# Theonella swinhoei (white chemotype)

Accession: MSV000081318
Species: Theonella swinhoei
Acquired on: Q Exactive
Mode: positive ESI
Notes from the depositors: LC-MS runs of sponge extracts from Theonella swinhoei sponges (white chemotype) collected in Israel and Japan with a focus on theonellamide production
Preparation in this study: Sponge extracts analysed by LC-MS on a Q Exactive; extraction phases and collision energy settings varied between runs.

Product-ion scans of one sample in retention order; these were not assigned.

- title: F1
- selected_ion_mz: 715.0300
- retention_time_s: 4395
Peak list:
{157.1222, 197},
{159.1377, 41},
{175.1328, 437},
{176.1362, 47},
{227.2003, 999},
{228.2039, 67},
{233.1745, 213},
{291.2162, 42},
{389.2508, 120},
{447.2922, 155},
{505.3340, 147},
{563.3761, 170},
{621.4177, 158},
{622.4226, 51},
{657.3665, 121},
{670.4576, 50},
{679.4598, 173},
{680.4669, 65},
{687.1350, 50}

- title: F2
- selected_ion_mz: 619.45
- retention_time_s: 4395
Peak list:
{172.0941, 74},
{175.1328, 999},
{176.1364, 109},
{227.2003, 100},
{229.1404, 90},
{233.1743, 451},
{291.2150, 119},
{309.2260, 77},
{313.1986, 70},
{331.2067, 88},
{367.2675, 75},
{389.2509, 245},
{409.2656, 80},
{413.2652, 74},
{447.2921, 300},
{477.8240, 139},
{493.8391, 94},
{495.8337, 193},
{496.3285, 105},
{505.3324, 325},
{506.3357, 95},
{525.3478, 80},
{554.3705, 73},
{563.3766, 307},
{564.3811, 108},
{583.3945, 85},
{603.4071, 69},
{617.4512, 161}

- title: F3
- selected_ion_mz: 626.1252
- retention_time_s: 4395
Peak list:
{149.0233, 122},
{157.1223, 88},
{175.1328, 216},
{227.2003, 999},
{233.1742, 98},
{313.1986, 48},
{331.2082, 48},
{380.2448, 67},
{389.2508, 138},
{409.2658, 82},
{420.8062, 42},
{425.8274, 71},
{438.2874, 113},
{438.7891, 44},
{447.2920, 176},
{467.3087, 97},
{481.8159, 84},
{496.3297, 67},
{496.8304, 42},
{505.3344, 135},
{525.3502, 44},
{563.3759, 140},
{564.3799, 48},
{569.3143, 157},
{570.3195, 51},
{583.3911, 57},
{621.4173, 161},
{622.4197, 60}

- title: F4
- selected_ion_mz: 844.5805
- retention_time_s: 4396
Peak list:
{117.0915, 57},
{171.1519, 18},
{173.0874, 16},
{175.1331, 49},
{193.9522, 17},
{371.2454, 24},
{447.2906, 31},
{547.4517, 25},
{567.9280, 28},
{621.4171, 37},
{679.4598, 27},
{795.5475, 37},
{797.5435, 33},
{841.9088, 41},
{842.2439, 52},
{844.5791, 999}

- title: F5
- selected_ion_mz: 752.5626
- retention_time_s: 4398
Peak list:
{108.0860, 167},
{115.0756, 723},
{116.0790, 43},
{117.0912, 999},
{118.0945, 68},
{133.0859, 49},
{157.1222, 213},
{159.1378, 45},
{175.1328, 436},
{176.1366, 40},
{227.2002, 116},
{233.1741, 151},
{389.2502, 58},
{447.2925, 66},
{505.3335, 74},
{563.3763, 66},
{621.4175, 67},
{679.4587, 70},
{737.5007, 62}

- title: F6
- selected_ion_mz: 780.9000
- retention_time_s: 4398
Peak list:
{175.1329, 999},
{176.1362, 128},
{233.1743, 505},
{291.2156, 143},
{380.2455, 102},
{389.2507, 276},
{409.2654, 150},
{438.2880, 190},
{447.2917, 278},
{448.2960, 97},
{467.3073, 186},
{496.3301, 190},
{496.8303, 130},
{505.3351, 292},
{509.4559, 104},
{525.3500, 260},
{554.3692, 136},
{563.3764, 285},
{583.3908, 150},
{612.4136, 118},
{612.9125, 103},
{621.4186, 289},
{622.4229, 121},
{679.4594, 332},
{680.4580, 120},
{728.4973, 98},
{737.5012, 469},
{738.5056, 181}

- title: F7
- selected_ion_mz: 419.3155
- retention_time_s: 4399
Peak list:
{57.0707, 339},
{71.0863, 694},
{85.1018, 353},
{89.0603, 94},
{121.0650, 119},
{130.1591, 133},
{133.0861, 41},
{149.0233, 999},
{150.0266, 92}

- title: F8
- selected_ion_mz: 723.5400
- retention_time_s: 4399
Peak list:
{157.1223, 386},
{175.1328, 907},
{233.1743, 436},
{313.1979, 249},
{331.2086, 276},
{380.2448, 246},
{389.2503, 765},
{409.2659, 383},
{438.2866, 404},
{438.7885, 242},
{447.2923, 999},
{467.3083, 422},
{496.3302, 446},
{496.8300, 240},
{505.3342, 907},
{525.3495, 405},
{554.3704, 325},
{554.8724, 216},
{563.3762, 849},
{583.3925, 287},
{612.4124, 204},
{621.4180, 971},
{641.4337, 213},
{670.4541, 212},
{679.4598, 975},
{680.4619, 265},
{699.4761, 207},
{721.4758, 397}

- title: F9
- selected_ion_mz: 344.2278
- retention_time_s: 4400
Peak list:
{89.0603, 999},
{90.0636, 43},
{98.9846, 372},
{133.0860, 368},
{174.9920, 54},
{177.1122, 42}

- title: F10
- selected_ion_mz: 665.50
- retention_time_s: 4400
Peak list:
{157.1222, 278},
{175.1328, 605},
{233.1743, 283},
{313.1977, 267},
{331.2084, 301},
{380.2450, 251},
{389.2505, 847},
{409.2659, 363},
{438.2870, 510},
{439.2034, 244},
{447.2921, 999},
{467.3083, 509},
{467.8101, 232},
{495.2643, 556},
{496.2664, 254},
{496.3289, 369},
{505.3341, 911},
{525.3494, 345},
{554.3706, 307},
{563.3763, 787},
{583.3911, 310},
{612.4130, 244},
{621.4182, 888},
{663.4550, 476}

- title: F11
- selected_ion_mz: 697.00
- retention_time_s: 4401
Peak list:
{157.1222, 205},
{175.1327, 456},
{233.1745, 227},
{311.2945, 126},
{313.1979, 205},
{331.2088, 268},
{371.2402, 153},
{389.2505, 742},
{390.2540, 176},
{429.2798, 141},
{447.2923, 999},
{448.2957, 238},
{487.3218, 117},
{505.3343, 843},
{506.3376, 207},
{561.3591, 157},
{563.3761, 680},
{564.3793, 204},
{619.4037, 122},
{621.4182, 720},
{622.4205, 221},
{670.4512, 127},
{677.4440, 131},
{679.4597, 642},
{680.4630, 239},
{694.9748, 158},
{695.2243, 319},
{695.4726, 292}

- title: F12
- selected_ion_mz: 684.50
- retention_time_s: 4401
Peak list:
{157.1222, 376},
{175.1328, 931},
{233.1744, 431},
{331.2099, 246},
{351.2238, 254},
{380.2451, 395},
{389.2501, 840},
{409.2661, 536},
{438.2870, 542},
{438.7895, 299},
{447.2923, 970},
{467.3086, 530},
{467.8098, 253},
{496.3285, 586},
{496.8292, 296},
{505.3341, 829},
{525.3503, 414},
{554.3729, 335},
{563.3770, 739},
{564.3809, 265},
{583.3922, 284},
{612.4125, 242},
{621.4185, 889},
{622.4213, 266},
{641.4345, 248},
{670.4542, 249},
{679.4598, 999},
{680.4626, 415}

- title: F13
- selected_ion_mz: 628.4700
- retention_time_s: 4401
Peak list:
{149.0232, 63},
{157.1222, 49},
{175.1328, 113},
{227.2003, 999},
{228.2038, 171},
{313.1980, 42},
{380.2458, 40},
{389.2500, 112},
{409.2660, 56},
{422.8033, 125},
{438.2858, 43},
{447.2915, 117},
{467.8040, 52},
{485.8104, 42},
{496.3285, 52},
{505.3345, 100},
{563.3752, 77},
{569.3152, 54},
{621.4171, 109}

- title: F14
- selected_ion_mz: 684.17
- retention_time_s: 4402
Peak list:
{157.1225, 261},
{175.1327, 678},
{233.1748, 307},
{331.2094, 265},
{359.0281, 262},
{371.2409, 224},
{380.2454, 347},
{389.2502, 753},
{409.2662, 436},
{409.7678, 245},
{438.2863, 622},
{447.2920, 999},
{448.2960, 225},
{467.3080, 477},
{467.8110, 283},
{496.3287, 502},
{496.8304, 255},
{505.3340, 807},
{525.3493, 484},
{554.3713, 394},
{563.3759, 869},
{564.3804, 226},
{583.3899, 247},
{621.4185, 952},
{622.4238, 289},
{679.4592, 947},
{680.4627, 376},
{681.4647, 335}

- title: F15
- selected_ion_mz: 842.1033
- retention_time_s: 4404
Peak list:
{117.0913, 999},
{149.0232, 132},
{157.1221, 364},
{175.1327, 707},
{233.1737, 288},
{313.1976, 226},
{331.2087, 140},
{389.2508, 389},
{390.2512, 109},
{429.2828, 115},
{447.2939, 649},
{448.2960, 120},
{467.3072, 107},
{505.3353, 697},
{506.3360, 217},
{563.3758, 773},
{564.3787, 299},
{583.3832, 107},
{621.4175, 709},
{622.4193, 269},
{679.4604, 875},
{680.4647, 314},
{737.5024, 812},
{738.5065, 409},
{795.5421, 828},
{796.5468, 399},
{797.5572, 98},
{840.5756, 274}

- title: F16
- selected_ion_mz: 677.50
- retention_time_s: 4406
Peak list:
{233.1742, 583},
{247.2050, 239},
{380.2445, 252},
{389.2502, 389},
{409.2662, 518},
{438.2867, 493},
{447.2918, 522},
{467.3081, 420},
{467.8100, 248},
{496.3292, 446},
{496.8304, 348},
{505.3328, 490},
{525.3498, 403},
{525.8502, 329},
{554.3705, 581},
{554.8724, 335},
{563.3749, 534},
{583.3904, 451},
{583.8945, 295},
{612.4141, 327},
{612.9139, 228},
{621.4189, 862},
{641.4331, 999},
{641.9350, 915},
{642.4382, 325},
{670.4542, 370},
{670.9549, 229},
{675.4982, 521}

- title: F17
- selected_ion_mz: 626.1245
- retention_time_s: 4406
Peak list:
{149.0233, 207},
{157.1222, 139},
{175.1328, 320},
{227.2003, 999},
{233.1743, 145},
{313.1976, 71},
{331.2081, 76},
{380.2450, 96},
{389.2504, 215},
{409.2659, 105},
{425.8269, 69},
{438.2868, 121},
{447.2922, 270},
{448.2952, 63},
{467.3079, 108},
{467.8095, 63},
{481.8173, 106},
{496.3288, 99},
{505.3341, 253},
{506.3373, 69},
{525.3499, 75},
{563.3763, 224},
{564.3795, 69},
{569.3143, 130},
{583.3925, 67},
{621.4179, 277},
{622.4210, 99},
{623.4255, 69}

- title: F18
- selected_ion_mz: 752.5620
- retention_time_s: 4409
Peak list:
{108.0860, 159},
{115.0756, 695},
{116.0789, 47},
{117.0912, 999},
{118.0946, 64},
{133.0860, 49},
{157.1222, 232},
{159.1380, 49},
{175.1327, 420},
{176.1363, 46},
{227.2003, 129},
{233.1742, 132},
{331.2082, 43},
{389.2504, 110},
{447.2925, 146},
{505.3345, 134},
{563.3755, 115},
{621.4184, 125},
{679.4600, 140},
{737.5020, 109}

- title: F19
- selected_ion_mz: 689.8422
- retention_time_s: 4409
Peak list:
{149.0232, 115},
{157.1223, 425},
{175.1328, 999},
{227.2000, 113},
{233.1744, 509},
{291.2156, 115},
{301.1408, 145},
{313.1974, 113},
{331.2084, 172},
{389.2504, 457},
{413.2650, 215},
{447.2922, 547},
{448.2956, 132},
{496.3290, 116},
{505.3337, 525},
{506.3373, 147},
{563.3764, 479},
{564.3798, 146},
{621.4176, 518},
{622.4212, 160},
{667.4534, 123},
{667.7867, 167},
{668.1205, 115},
{679.4594, 525},
{680.4628, 184},
{687.4693, 888},
{687.8028, 941},
{688.1372, 516}

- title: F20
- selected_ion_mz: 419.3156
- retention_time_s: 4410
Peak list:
{57.0707, 345},
{71.0863, 644},
{85.1018, 333},
{89.0603, 61},
{121.0649, 55},
{149.0233, 999},
{150.0267, 92}

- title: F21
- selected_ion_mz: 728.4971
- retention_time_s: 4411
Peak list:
{108.0858, 7},
{115.0756, 36},
{117.0912, 71},
{149.0231, 17},
{157.1224, 10},
{175.1328, 22},
{233.1752, 9},
{313.1989, 8},
{331.2088, 10},
{389.2505, 28},
{447.2920, 32},
{448.2955, 11},
{505.3348, 27},
{506.3391, 11},
{563.3760, 25},
{564.3787, 11},
{621.4169, 24},
{622.4208, 8},
{679.4589, 20},
{680.4613, 8},
{699.4747, 16},
{699.9750, 13},
{706.4822, 9},
{725.8295, 54},
{726.1637, 91},
{726.4970, 47},
{726.8321, 24},
{728.4959, 999}

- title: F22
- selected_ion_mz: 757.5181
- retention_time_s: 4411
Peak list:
{115.0756, 22},
{117.0912, 41},
{157.1223, 7},
{175.1329, 14},
{233.1751, 6},
{313.1994, 9},
{331.2089, 10},
{371.2374, 6},
{389.2498, 26},
{390.2541, 6},
{429.2803, 6},
{447.2921, 35},
{448.2965, 10},
{467.3084, 6},
{505.3341, 32},
{506.3393, 9},
{563.3767, 31},
{564.3789, 11},
{603.4081, 5},
{621.4173, 28},
{622.4203, 11},
{679.4599, 30},
{680.4617, 13},
{728.4954, 14},
{728.9974, 15},
{737.5018, 24},
{738.5061, 14},
{757.5172, 999}

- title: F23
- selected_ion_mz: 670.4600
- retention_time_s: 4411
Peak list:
{157.1222, 8},
{175.1328, 21},
{227.2003, 103},
{233.1740, 7},
{283.2625, 8},
{311.2925, 7},
{313.1977, 7},
{331.2093, 11},
{359.0260, 6},
{389.2506, 27},
{429.2820, 6},
{447.2917, 33},
{448.2971, 11},
{505.3341, 27},
{506.3374, 13},
{563.3759, 24},
{564.3786, 7},
{613.3414, 16},
{621.4178, 19},
{622.4172, 9},
{641.4352, 14},
{641.9329, 12},
{648.4399, 9},
{667.7872, 64},
{668.1224, 75},
{668.4559, 46},
{668.7856, 17},
{670.4543, 999}

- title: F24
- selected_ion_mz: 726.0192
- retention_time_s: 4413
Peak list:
{115.0756, 540},
{117.0912, 999},
{157.1223, 168},
{175.1328, 309},
{233.1748, 138},
{313.1983, 152},
{331.2084, 167},
{371.2390, 122},
{389.2504, 508},
{390.2539, 96},
{409.2658, 88},
{438.2877, 113},
{447.2920, 567},
{448.2949, 125},
{467.3079, 130},
{487.3228, 97},
{496.3300, 94},
{505.3339, 512},
{506.3382, 155},
{525.3486, 112},
{563.3758, 474},
{564.3798, 141},
{621.4179, 429},
{622.4222, 170},
{679.4592, 426},
{680.4638, 143},
{699.4744, 115},
{724.4956, 97}

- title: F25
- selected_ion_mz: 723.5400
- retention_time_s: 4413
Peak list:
{157.1222, 376},
{175.1328, 899},
{233.1743, 460},
{313.1980, 264},
{331.2088, 254},
{380.2444, 320},
{389.2498, 738},
{409.2657, 439},
{438.2863, 465},
{447.2917, 936},
{467.3076, 500},
{467.8083, 279},
{496.3298, 380},
{496.8312, 234},
{505.3340, 914},
{525.3500, 403},
{554.3696, 359},
{563.3759, 927},
{583.3920, 294},
{612.4129, 305},
{621.4177, 923},
{622.4214, 252},
{641.4318, 236},
{679.4591, 999},
{680.4628, 330},
{721.4768, 540}

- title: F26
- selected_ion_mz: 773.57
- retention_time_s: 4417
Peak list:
{175.1329, 413},
{184.0733, 134},
{233.1744, 156},
{313.1974, 64},
{331.2081, 75},
{383.2035, 254},
{384.2065, 62},
{389.2513, 181},
{413.2650, 221},
{447.2923, 249},
{505.3335, 239},
{506.3365, 70},
{561.3611, 63},
{563.3759, 247},
{564.3782, 70},
{621.4175, 262},
{622.4185, 68},
{679.4595, 277},
{680.4600, 81},
{728.4941, 68},
{728.9989, 126},
{729.5004, 73},
{737.5026, 279},
{738.5002, 124},
{744.8348, 88},
{745.1762, 193},
{745.5131, 93},
{771.4869, 999}

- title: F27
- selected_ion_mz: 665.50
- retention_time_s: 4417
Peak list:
{157.1221, 241},
{175.1327, 566},
{233.1740, 267},
{313.1974, 243},
{331.2083, 290},
{380.2449, 258},
{389.2500, 776},
{409.2659, 343},
{438.2862, 371},
{439.2021, 309},
{447.2920, 999},
{467.3075, 360},
{467.8094, 215},
{495.2645, 730},
{496.2665, 315},
{496.3291, 322},
{496.8298, 196},
{505.3336, 803},
{525.3495, 312},
{525.8508, 201},
{554.3701, 273},
{563.3756, 792},
{583.3904, 241},
{621.4175, 798},
{622.4214, 216},
{663.4541, 412}

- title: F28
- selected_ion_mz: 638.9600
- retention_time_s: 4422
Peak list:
{157.1220, 190},
{175.1328, 474},
{233.1743, 224},
{255.1563, 109},
{283.2625, 223},
{313.1980, 250},
{331.2084, 354},
{369.3501, 112},
{371.2402, 188},
{389.2503, 818},
{390.2540, 176},
{429.2821, 164},
{445.2775, 129},
{447.2918, 999},
{448.2963, 278},
{487.3232, 125},
{503.3203, 123},
{505.3340, 899},
{506.3366, 245},
{545.3638, 121},
{561.3576, 125},
{563.3757, 702},
{564.3788, 255},
{569.3154, 152},
{619.4040, 116},
{621.4177, 617},
{622.4203, 218},
{637.3345, 225}

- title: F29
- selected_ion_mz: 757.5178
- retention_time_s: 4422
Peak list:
{115.0756, 34},
{117.0911, 63},
{157.1221, 10},
{175.1327, 24},
{233.1742, 10},
{313.1978, 9},
{331.2086, 12},
{371.2398, 8},
{389.2499, 32},
{390.2522, 9},
{429.2808, 6},
{447.2920, 40},
{448.2958, 12},
{503.3175, 7},
{505.3334, 34},
{506.3372, 14},
{563.3755, 39},
{564.3789, 12},
{621.4172, 36},
{622.4205, 16},
{679.4591, 31},
{680.4622, 14},
{728.4944, 14},
{728.9990, 12},
{729.5015, 8},
{737.5011, 27},
{738.5065, 14},
{757.5168, 999}

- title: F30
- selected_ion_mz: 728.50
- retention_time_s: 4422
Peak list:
{175.1328, 13},
{233.1742, 6},
{313.1974, 6},
{331.2088, 7},
{389.2501, 22},
{390.2547, 5},
{447.2919, 25},
{448.2938, 8},
{505.3338, 24},
{506.3374, 8},
{563.3762, 24},
{564.3795, 10},
{621.4179, 20},
{622.4207, 10},
{679.4594, 23},
{680.4641, 8},
{699.4740, 22},
{699.9756, 17},
{700.4714, 7},
{706.1465, 6},
{706.4810, 12},
{706.8158, 7},
{725.8298, 75},
{726.1644, 102},
{726.4984, 61},
{726.8335, 30},
{728.4962, 999}

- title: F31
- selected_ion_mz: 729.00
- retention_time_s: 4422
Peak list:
{157.1221, 8},
{175.1326, 23},
{233.1744, 12},
{331.2082, 6},
{389.2502, 18},
{447.2923, 20},
{448.2958, 8},
{505.3343, 19},
{506.3388, 9},
{563.3756, 18},
{564.3783, 10},
{621.4168, 16},
{622.4226, 11},
{679.4579, 14},
{680.4641, 11},
{699.4750, 22},
{699.9762, 21},
{700.4778, 10},
{706.1445, 8},
{706.4821, 14},
{706.8172, 12},
{726.1644, 39},
{726.4983, 51},
{726.8340, 23},
{727.1694, 12},
{727.4618, 36},
{728.9969, 999}

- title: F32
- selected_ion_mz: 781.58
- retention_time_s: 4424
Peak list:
{175.1327, 801},
{233.1744, 426},
{313.1979, 220},
{331.2079, 230},
{389.2501, 632},
{393.2966, 438},
{409.2659, 335},
{438.2864, 359},
{447.2921, 877},
{467.3075, 442},
{496.3285, 368},
{505.3338, 835},
{525.3495, 356},
{554.3705, 340},
{554.8719, 223},
{563.3762, 801},
{583.3903, 267},
{612.4121, 271},
{621.4175, 848},
{641.4343, 226},
{641.9330, 215},
{679.4592, 999},
{680.4627, 254},
{699.4753, 242},
{737.5012, 970},
{738.5055, 328},
{757.5170, 306},
{764.5218, 253}

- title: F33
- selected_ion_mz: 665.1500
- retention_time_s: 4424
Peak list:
{157.1221, 392},
{175.1328, 871},
{233.1743, 412},
{313.1981, 259},
{331.2080, 254},
{380.2449, 422},
{389.2505, 696},
{409.2660, 394},
{438.2866, 604},
{439.2027, 449},
{447.2921, 954},
{448.2957, 249},
{467.3076, 667},
{495.2647, 999},
{496.2664, 469},
{496.3293, 427},
{496.8303, 298},
{505.3338, 799},
{525.3508, 442},
{525.8503, 288},
{554.3699, 331},
{563.3761, 817},
{583.3905, 353},
{621.4175, 816},
{622.4222, 314},
{663.4567, 648}

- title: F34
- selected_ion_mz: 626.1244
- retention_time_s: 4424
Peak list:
{149.0233, 153},
{157.1222, 112},
{175.1329, 285},
{227.2003, 999},
{233.1744, 106},
{313.1981, 43},
{331.2090, 51},
{380.2460, 52},
{389.2505, 135},
{409.2668, 56},
{425.8268, 55},
{438.2869, 84},
{447.2925, 183},
{448.2952, 44},
{467.3081, 58},
{481.8167, 75},
{496.3292, 55},
{505.3348, 147},
{506.3374, 41},
{563.3763, 152},
{564.3788, 44},
{569.3135, 43},
{621.4181, 182},
{622.4224, 50},
{623.4252, 62}

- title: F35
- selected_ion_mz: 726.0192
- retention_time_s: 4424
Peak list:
{115.0756, 503},
{117.0912, 999},
{157.1221, 176},
{175.1328, 372},
{313.1985, 197},
{331.2088, 284},
{371.2394, 167},
{389.2502, 699},
{390.2528, 178},
{409.2656, 202},
{438.2869, 163},
{447.2922, 791},
{448.2952, 236},
{467.3073, 159},
{505.3341, 756},
{506.3382, 200},
{563.3759, 662},
{564.3799, 178},
{621.4178, 726},
{622.4219, 234},
{679.4587, 557},
{680.4626, 234},
{699.4753, 200},
{723.9936, 143},
{724.2467, 188},
{724.4933, 222}

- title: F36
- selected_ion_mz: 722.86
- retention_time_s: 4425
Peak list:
{157.1222, 400},
{175.1328, 999},
{233.1745, 456},
{380.2459, 199},
{389.2502, 455},
{409.2659, 322},
{438.2867, 313},
{438.7893, 168},
{447.2923, 567},
{467.3079, 388},
{467.8091, 179},
{495.2628, 175},
{496.3288, 392},
{496.8289, 184},
{505.3339, 535},
{525.3495, 336},
{554.3716, 287},
{554.8721, 174},
{563.3760, 474},
{583.3914, 234},
{583.8918, 188},
{612.4111, 224},
{621.4178, 606},
{622.4208, 178},
{641.4335, 231},
{679.4591, 744},
{680.4636, 230},
{699.4732, 168}

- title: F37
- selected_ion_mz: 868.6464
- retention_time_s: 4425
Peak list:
{130.1592, 50},
{157.1220, 586},
{159.1381, 68},
{173.1166, 43},
{175.1328, 999},
{176.1360, 55},
{227.1998, 54},
{233.1744, 372},
{255.2316, 50},
{331.2079, 113},
{367.2682, 52},
{389.2512, 322},
{409.2656, 44},
{447.2915, 338},
{505.3365, 306},
{563.3748, 382},
{621.4186, 359},
{679.4586, 407},
{728.4934, 58},
{737.5016, 442},
{795.5390, 430},
{853.5852, 370}

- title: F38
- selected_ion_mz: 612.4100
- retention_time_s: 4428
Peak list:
{133.0861, 6},
{157.1224, 8},
{175.1331, 13},
{227.2003, 26},
{233.1738, 5},
{285.0084, 8},
{313.1996, 11},
{313.2729, 8},
{331.2102, 11},
{355.0685, 8},
{389.2505, 30},
{390.2542, 7},
{445.2776, 5},
{447.2917, 34},
{448.2965, 8},
{505.3354, 19},
{506.3372, 6},
{561.3604, 7},
{563.3772, 20},
{564.3784, 8},
{579.5370, 6},
{583.3917, 8},
{583.8941, 6},
{609.7455, 27},
{610.0789, 29},
{610.4117, 18},
{610.7507, 10},
{612.4128, 999}

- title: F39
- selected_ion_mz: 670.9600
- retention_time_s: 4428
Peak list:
{149.0232, 19},
{157.1223, 28},
{175.1328, 72},
{227.2003, 218},
{228.2040, 12},
{233.1744, 36},
{283.2615, 13},
{285.0090, 11},
{331.2098, 12},
{355.0694, 10},
{359.0264, 11},
{361.0252, 10},
{371.2391, 11},
{389.2502, 25},
{390.2544, 15},
{447.2918, 36},
{448.2948, 13},
{505.3334, 29},
{506.3381, 13},
{563.3755, 32},
{564.3817, 13},
{613.3394, 16},
{621.4169, 33},
{622.4200, 15},
{668.1186, 16},
{668.4565, 22},
{668.7909, 19},
{670.9558, 999}

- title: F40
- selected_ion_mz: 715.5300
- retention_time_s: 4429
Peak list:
{149.0232, 42},
{157.1223, 265},
{159.1379, 49},
{173.1172, 48},
{175.1328, 608},
{176.1358, 60},
{227.2004, 999},
{228.2037, 112},
{233.1745, 260},
{234.1784, 45},
{291.2162, 67},
{313.1974, 45},
{331.2086, 45},
{389.2502, 164},
{429.2811, 44},
{447.2917, 194},
{505.3348, 215},
{506.3356, 44},
{561.3625, 43},
{563.3752, 182},
{564.3799, 60},
{621.4179, 204},
{622.4212, 60},
{657.3654, 101},
{679.4592, 211},
{680.4667, 71},
{713.5244, 47}

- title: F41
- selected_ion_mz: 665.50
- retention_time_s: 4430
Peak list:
{157.1223, 264},
{175.1327, 645},
{233.1741, 283},
{313.1979, 216},
{331.2085, 286},
{380.2451, 261},
{389.2503, 780},
{409.2658, 348},
{438.2867, 421},
{438.7894, 213},
{439.2024, 314},
{447.2921, 999},
{467.3085, 381},
{495.2643, 660},
{496.2664, 326},
{496.3293, 331},
{505.3338, 845},
{525.3499, 309},
{554.3715, 333},
{563.3762, 767},
{583.3917, 227},
{612.4106, 216},
{621.4174, 862},
{622.4218, 212},
{641.4324, 209},
{663.4579, 430}

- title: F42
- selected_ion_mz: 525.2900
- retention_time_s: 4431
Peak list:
{117.0911, 14},
{133.0860, 10},
{227.2002, 40},
{333.8158, 9},
{375.8105, 16},
{377.8054, 23},
{389.2518, 14},
{389.8059, 15},
{403.7865, 10},
{404.7904, 15},
{407.8167, 81},
{408.8179, 33},
{409.8169, 12},
{413.2654, 14},
{420.8081, 72},
{421.8101, 11},
{422.8033, 108},
{425.8272, 117},
{426.8280, 40},
{427.8274, 17},
{443.8364, 24},
{447.2909, 13},
{481.8172, 38},
{482.8167, 16},
{483.8180, 11},
{505.3384, 9},
{523.2483, 14},
{525.2866, 999}

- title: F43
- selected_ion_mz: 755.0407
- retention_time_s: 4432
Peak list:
{115.0756, 592},
{117.0912, 999},
{157.1223, 189},
{175.1328, 396},
{233.1741, 130},
{313.1977, 170},
{331.2085, 215},
{371.2395, 108},
{389.2503, 532},
{390.2545, 117},
{447.2924, 650},
{448.2963, 158},
{505.3341, 625},
{506.3386, 163},
{563.3762, 564},
{564.3791, 196},
{621.4179, 559},
{622.4215, 182},
{679.4593, 500},
{680.4610, 198},
{728.4950, 270},
{728.9970, 152},
{729.5016, 100},
{737.5018, 456},
{738.5051, 199},
{753.0165, 124},
{753.2641, 248},
{753.5131, 297}

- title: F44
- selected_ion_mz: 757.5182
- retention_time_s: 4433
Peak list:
{115.0755, 31},
{117.0912, 51},
{122.0812, 5},
{157.1221, 10},
{175.1327, 22},
{233.1744, 9},
{313.1981, 9},
{331.2088, 11},
{371.2394, 5},
{389.2504, 28},
{390.2531, 7},
{447.2921, 34},
{448.2961, 10},
{503.3188, 5},
{505.3339, 29},
{506.3369, 11},
{563.3755, 31},
{564.3788, 11},
{621.4168, 27},
{622.4204, 11},
{679.4588, 27},
{680.4622, 13},
{728.4962, 24},
{728.9977, 22},
{729.4996, 11},
{737.5014, 23},
{738.5057, 10},
{757.5175, 999}

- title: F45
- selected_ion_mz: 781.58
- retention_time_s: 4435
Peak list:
{175.1328, 999},
{233.1745, 484},
{313.1979, 212},
{331.2081, 189},
{389.2504, 571},
{393.2970, 241},
{409.2660, 290},
{438.2863, 311},
{447.2926, 797},
{467.3086, 312},
{496.3287, 377},
{496.8300, 195},
{505.3344, 729},
{525.3508, 251},
{525.8522, 203},
{554.3714, 305},
{563.3766, 716},
{583.3901, 298},
{612.4133, 274},
{621.4178, 809},
{641.4342, 259},
{641.9357, 190},
{679.4590, 914},
{680.4655, 212},
{699.4737, 204},
{737.5010, 964},
{738.5052, 287},
{757.5186, 219}

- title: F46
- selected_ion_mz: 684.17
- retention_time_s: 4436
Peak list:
{175.1328, 504},
{233.1746, 268},
{313.1978, 242},
{351.2243, 246},
{380.2451, 323},
{389.2503, 785},
{409.2662, 622},
{409.7675, 243},
{438.2868, 690},
{438.7884, 305},
{447.2923, 921},
{467.3078, 683},
{467.8088, 313},
{496.3287, 522},
{496.8304, 273},
{505.3337, 791},
{525.3500, 430},
{554.3705, 347},
{554.8732, 268},
{563.3762, 763},
{564.3804, 247},
{583.3914, 271},
{621.4176, 897},
{622.4208, 273},
{641.4343, 306},
{679.4594, 999},
{680.4618, 429},
{681.4639, 301}

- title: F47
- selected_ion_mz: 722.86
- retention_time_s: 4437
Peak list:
{157.1221, 431},
{175.1327, 926},
{233.1743, 509},
{380.2451, 322},
{389.2502, 694},
{409.2656, 511},
{438.2866, 533},
{438.7885, 314},
{447.2920, 880},
{467.3074, 566},
{467.8085, 246},
{496.3289, 559},
{496.8301, 279},
{505.3337, 850},
{525.3495, 500},
{554.3700, 433},
{554.8717, 282},
{563.3760, 879},
{583.3911, 406},
{612.4113, 346},
{621.4176, 896},
{622.4202, 303},
{641.4329, 399},
{670.4521, 260},
{670.9556, 250},
{679.4591, 999},
{680.4634, 402},
{699.4753, 263}

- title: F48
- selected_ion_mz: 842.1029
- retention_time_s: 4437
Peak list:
{117.0913, 999},
{157.1224, 255},
{175.1328, 632},
{233.1736, 209},
{331.2084, 234},
{371.2406, 206},
{389.2508, 700},
{447.2934, 753},
{448.2957, 216},
{467.3094, 99},
{496.3306, 101},
{503.3176, 105},
{505.3354, 704},
{554.3692, 166},
{563.3753, 873},
{564.3791, 216},
{621.4187, 912},
{622.4197, 295},
{679.4585, 895},
{680.4662, 330},
{737.5007, 863},
{738.5040, 372},
{795.5444, 739},
{796.5475, 304},
{815.5558, 186},
{840.3246, 99},
{840.5792, 157}

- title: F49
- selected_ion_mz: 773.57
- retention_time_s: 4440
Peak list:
{175.1328, 999},
{176.1366, 89},
{233.1743, 474},
{234.1779, 72},
{251.1845, 62},
{291.2157, 95},
{313.1980, 71},
{331.2088, 92},
{367.2664, 91},
{371.2384, 74},
{383.2039, 170},
{389.2502, 280},
{413.2655, 130},
{429.2812, 68},
{447.2927, 346},
{503.3169, 63},
{505.3343, 339},
{506.3366, 90},
{563.3771, 322},
{564.3824, 89},
{621.4183, 326},
{622.4188, 105},
{677.4440, 71},
{679.4594, 401},
{680.4648, 120},
{737.5020, 361},
{738.5015, 131},
{771.4855, 439}

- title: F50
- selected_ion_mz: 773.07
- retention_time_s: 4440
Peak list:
{173.1166, 73},
{175.1328, 999},
{176.1364, 154},
{184.0730, 135},
{233.1747, 491},
{285.0092, 144},
{291.2155, 87},
{299.0610, 150},
{301.1395, 83},
{331.2082, 75},
{355.0689, 115},
{359.0263, 106},
{383.2037, 230},
{389.2503, 226},
{413.2659, 196},
{414.2675, 90},
{447.2920, 289},
{505.3330, 295},
{563.3762, 265},
{564.3809, 73},
{619.4008, 77},
{621.4166, 337},
{677.4429, 71},
{679.4580, 330},
{680.4577, 140},
{737.5007, 324},
{738.5105, 112},
{771.4880, 567}

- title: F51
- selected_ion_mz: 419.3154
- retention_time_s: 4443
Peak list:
{57.0707, 319},
{71.0863, 641},
{85.1018, 338},
{89.0602, 78},
{121.0650, 80},
{130.1592, 105},
{149.0233, 999},
{150.0266, 87}
